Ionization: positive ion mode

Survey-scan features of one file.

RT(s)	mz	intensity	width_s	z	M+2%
1045	417.312	6.9e1	3	-	-
1045	711.600	6.8e1	3	-	-
1045	734.706	6.3e1	4	-	-
1045	499.494	4.9e1	4	-	-
1045	539.406	4.9e1	4	-	-
1046	557.454	1.3e2	5	-	-
1046	511.490	1.2e2	3	-	-
1046	543.442	1.2e2	13	-	-
1046	460.377	6.6e1	8	-	-
1046	747.545	6.3e1	10	-	-
1046	585.486	1.4e2	18	-	-
1046	335.274	1.2e2	12	-	-
1046	481.441	1.2e2	5	-	-
1046	649.628	1.1e2	4	-	-
1046	631.573	1.1e2	7	-	-
1046	583.577	1.0e2	4	-	-
1046	692.678	1.0e2	14	-	-
1046	689.505	9.5e1	3	-	-
1046	611.502	9.4e1	3	-	-
1046	629.555	8.9e1	3	-	-
1046	838.559	6.1e1	4	-	-
1046	399.304	5.3e1	7	-	-
1046	432.341	4.8e1	8	-	-
1047	862.588	1.4e2	3	-	-
1047	731.423	1.3e2	3	-	-
1047	733.531	1.1e2	8	-	-
1047	616.463	1.0e2	7	-	-
1047	436.380	9.8e1	5	-	-
1047	489.329	8.7e1	7	-	-
1047	555.450	8.5e1	5	-	-
1047	836.568	8.4e1	3	-	-
1047	540.430	8.2e1	6	-	-
1047	772.445	7.7e1	3	-	-
1047	787.428	4.7e1	3	-	-
1047	668.599	1.2e2	9	-	-
1047	652.645	1.2e2	3	-	-
1047	476.411	1.2e2	6	-	-
1047	663.626	1.1e2	3	-	-
1047	637.629	1.1e2	5	-	-
1047	677.644	1.0e2	18	-	-
